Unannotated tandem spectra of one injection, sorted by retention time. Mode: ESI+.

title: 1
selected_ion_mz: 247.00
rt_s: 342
mz: [132.9021]
RelativeIntensity: [100]

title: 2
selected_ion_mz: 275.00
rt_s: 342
mz: [234.0330, 133.0478, 72.9336]
RelativeIntensity: [100, 75, 37]

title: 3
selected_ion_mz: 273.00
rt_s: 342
mz: [254.8697, 164.8804, 139.9899, 213.0631, 100.9392, 100.9562, 117.9568, 55.9327]
RelativeIntensity: [100, 80, 74, 69, 47, 47, 34, 29]

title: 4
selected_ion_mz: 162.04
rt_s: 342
mz: [73.0276, 116.0701, 70.0643, 55.9356, 60.0801, 99.9678, 85.0273]
RelativeIntensity: [100, 40, 10, 9, 4, 4, 3]

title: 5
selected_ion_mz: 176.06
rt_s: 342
mz: [70.0620]
RelativeIntensity: [100]

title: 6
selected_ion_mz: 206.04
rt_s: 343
mz: [160.0949, 73.0280, 70.0614]
RelativeIntensity: [100, 90, 66]

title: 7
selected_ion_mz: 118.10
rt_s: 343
mz: [58.0650, 72.9375, 59.0732, 71.9317, 55.9337, 89.9413, 76.9317]
RelativeIntensity: [100, 28, 24, 16, 14, 6, 4]

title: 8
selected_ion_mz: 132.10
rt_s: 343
mz: [90.9018, 72.9354, 73.9372, 90.9432, 71.9285, 77.0380, 113.9561, 55.9342, 104.0536, 56.9352, 86.0956, 104.0487, 89.9389, 78.0416]
RelativeIntensity: [100, 78, 43, 36, 32, 28, 23, 23, 18, 16, 15, 11, 10, 5]

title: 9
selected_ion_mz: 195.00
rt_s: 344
mz: [163.0810, 152.0638, 167.0941, 136.0718, 135.1152, 149.1121, 131.0500, 131.0823, 107.0852, 149.0716, 55.0565]
RelativeIntensity: [100, 64, 51, 46, 46, 32, 30, 30, 20, 16, 10]

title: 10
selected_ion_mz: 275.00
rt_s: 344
mz: [256.8673]
RelativeIntensity: [100]

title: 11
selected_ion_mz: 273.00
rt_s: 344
mz: [197.0799, 168.1431, 84.0783, 129.1004]
RelativeIntensity: [100, 92, 65, 54]

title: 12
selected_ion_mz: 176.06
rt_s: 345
mz: [70.0625]
RelativeIntensity: [100]

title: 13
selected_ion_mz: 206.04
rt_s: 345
mz: [73.0359, 118.0661]
RelativeIntensity: [100, 64]

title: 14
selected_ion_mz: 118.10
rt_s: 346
mz: [58.0648, 72.9364, 59.0716, 71.9288, 55.9353, 89.9405, 76.9300, 56.9439, 59.9285]
RelativeIntensity: [100, 45, 19, 15, 9, 8, 5, 4, 3]

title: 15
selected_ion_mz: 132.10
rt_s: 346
mz: [90.9019, 72.9352, 73.9375, 104.0539, 71.9289, 55.9347, 62.9305, 51.0219, 78.0415, 56.9360, 72.9276, 89.9415, 90.9444, 113.9477, 50.0159, 113.9583]
RelativeIntensity: [100, 41, 29, 26, 24, 22, 22, 16, 14, 12, 11, 10, 9, 7, 4, 2]

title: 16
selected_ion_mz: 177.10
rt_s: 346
mz: [149.0212, 72.9370, 121.1031, 135.9296, 117.9310, 159.0757, 96.9578, 55.9334, 94.9037, 93.0356, 77.0438, 65.0376]
RelativeIntensity: [100, 67, 59, 49, 46, 39, 38, 35, 22, 15, 14, 6]

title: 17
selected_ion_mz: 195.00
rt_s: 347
mz: [177.0855, 163.0702, 149.1104, 121.0721, 136.0484, 149.0733, 77.0395]
RelativeIntensity: [100, 96, 61, 55, 44, 31, 22]

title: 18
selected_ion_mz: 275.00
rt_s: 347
mz: [185.9629]
RelativeIntensity: [100]

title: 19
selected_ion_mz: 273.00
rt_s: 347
mz: [147.0637, 231.9178, 231.1102, 151.0662]
RelativeIntensity: [100, 84, 84, 68]

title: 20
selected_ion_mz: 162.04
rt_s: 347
mz: [73.0278, 116.0674, 70.0648, 116.0734, 134.0690, 56.9421, 98.9629]
RelativeIntensity: [100, 24, 15, 9, 7, 5, 4]

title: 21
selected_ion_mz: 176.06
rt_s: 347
mz: [55.9315]
RelativeIntensity: [100]

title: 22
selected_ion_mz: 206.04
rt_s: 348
mz: [189.0771, 73.0267, 101.0194, 146.0950, 136.0407]
RelativeIntensity: [100, 54, 37, 22, 21]

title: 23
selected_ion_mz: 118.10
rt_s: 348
mz: [58.0640, 72.9363, 59.0722, 71.9282, 89.9374, 55.9344, 76.9326, 72.0810]
RelativeIntensity: [100, 67, 30, 23, 18, 16, 6, 3]

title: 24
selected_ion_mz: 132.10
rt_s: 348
mz: [90.9019, 72.9357, 89.9378, 73.9349, 55.9339, 72.9284, 86.0990, 103.9545, 62.9786, 90.0526, 71.9305, 90.9422, 62.9287, 104.0473, 77.0372, 77.0459]
RelativeIntensity: [100, 36, 19, 16, 16, 10, 10, 10, 9, 9, 8, 7, 6, 2, 2, 2]

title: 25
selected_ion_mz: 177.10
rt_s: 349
mz: [131.0842, 72.9352, 149.0191, 91.0533, 121.0260, 94.8972, 121.0972, 117.9399, 89.9393, 159.0876, 113.9706, 149.0242, 90.9032, 65.0424, 128.9628, 115.0559, 177.0987, 96.9608, 77.0378, 56.9426, 71.9297, 55.9338, 93.0311]
RelativeIntensity: [100, 90, 87, 78, 77, 69, 51, 51, 44, 44, 37, 36, 33, 28, 26, 25, 23, 23, 20, 18, 15, 13, 11]

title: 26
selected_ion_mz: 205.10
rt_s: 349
mz: [101.0223, 118.0646, 146.0589, 188.0672, 144.0786, 73.0272, 77.0348, 142.0600, 143.0691, 142.0685, 127.0567]
RelativeIntensity: [100, 80, 72, 54, 40, 34, 15, 13, 10, 7, 6]

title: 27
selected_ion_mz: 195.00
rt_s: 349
mz: [149.0953, 177.0768, 91.0564, 136.0852, 163.0727, 121.0972, 77.0354, 177.0909]
RelativeIntensity: [100, 62, 45, 41, 30, 26, 21, 16]

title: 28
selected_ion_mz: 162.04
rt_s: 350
mz: [73.0279, 116.0718, 70.0667, 102.9451, 144.0666, 116.0607, 60.0843, 146.0941, 57.9336, 82.0125]
RelativeIntensity: [100, 45, 10, 9, 8, 7, 7, 6, 5, 2]

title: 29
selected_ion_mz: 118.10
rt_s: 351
mz: [58.0642, 72.9360, 59.0726, 71.9280, 55.9337, 89.9392, 72.0831, 56.0497]
RelativeIntensity: [100, 44, 30, 23, 13, 10, 2, 2]

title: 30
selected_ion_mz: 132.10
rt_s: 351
mz: [90.9021, 73.9371, 71.9293, 72.9341, 86.0991, 89.9389, 77.0386, 55.9350, 62.9301, 102.9551, 90.9374, 62.9812, 113.9562, 72.9249, 72.9395]
RelativeIntensity: [100, 31, 31, 27, 23, 23, 15, 12, 10, 9, 8, 5, 4, 4, 4]

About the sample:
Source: Mus musculus
Mass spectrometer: ABI Sciex 5600 TripleTOF
Material: serum
Genotype: Ahr knockout (Ahr-/-)
Treatment: none (chow diet)
This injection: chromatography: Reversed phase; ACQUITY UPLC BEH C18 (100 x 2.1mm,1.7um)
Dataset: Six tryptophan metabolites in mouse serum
